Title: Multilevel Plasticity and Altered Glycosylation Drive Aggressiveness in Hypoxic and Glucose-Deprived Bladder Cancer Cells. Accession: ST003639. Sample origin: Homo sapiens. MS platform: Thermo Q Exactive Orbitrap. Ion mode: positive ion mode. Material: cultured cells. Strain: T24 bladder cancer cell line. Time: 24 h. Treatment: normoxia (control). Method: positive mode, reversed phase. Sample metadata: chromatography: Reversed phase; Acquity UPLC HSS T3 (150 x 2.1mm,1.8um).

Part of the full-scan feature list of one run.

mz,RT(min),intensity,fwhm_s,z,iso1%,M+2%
484.487,14.24,4.2e4,16,-,-,-
214.126,14.24,4.1e4,26,-,-,-
482.405,14.24,3.9e4,18,-,-,-
750.540,14.24,3.9e4,8,-,-,-
767.575,14.27,7.2e4,94,-,-,-
520.515,14.27,6.5e4,89,-,-,-
479.445,14.27,5.0e4,40,-,-,-
575.427,14.27,5.0e4,22,-,-,-
628.510,14.27,5.0e4,8,-,-,-
545.531,14.27,4.9e4,49,-,-,-
614.497,14.27,4.5e4,30,-,-,-
585.469,14.27,4.4e4,15,-,-,-
649.659,14.31,7.5e4,131,-,-,-
86.097,14.33,4.3e4,9,-,-,-
101.060,14.36,7.5e4,198,-,-,-
603.458,14.36,5.1e4,18,-,-,-
618.525,14.36,5.1e4,76,-,-,-
130.120,14.36,4.0e4,7,-,-,-
166.049,14.36,3.8e4,8,-,-,-
549.506,14.38,1.1e5,148,-,-,-
581.514,14.38,7.0e4,166,-,-,-
116.071,14.38,5.0e4,16,-,-,-
149.060,14.38,4.8e4,31,-,-,-
244.191,14.38,4.6e4,36,-,-,-
593.514,14.38,3.8e4,14,-,-,-
177.102,14.38,3.7e4,7,-,-,-
571.454,14.38,3.3e4,11,-,-,-
687.200,14.40,1.3e5,298,-,-,-
690.540,14.40,8.5e4,109,-,-,-
512.476,14.40,8.1e4,113,-,-,-
174.092,14.40,6.4e4,20,-,-,-
594.525,14.40,6.4e4,82,-,-,-
1049.907,14.40,4.7e4,15,-,-,-
525.487,14.40,4.4e4,20,-,-,-
586.466,14.40,4.3e4,14,-,-,-
139.075,14.40,4.2e4,7,-,-,-
170.154,14.40,3.7e4,8,-,-,-
175.081,14.42,4.3e4,8,-,-,-
560.538,14.45,4.9e4,22,-,-,-
308.279,14.47,5.0e4,54,-,-,-
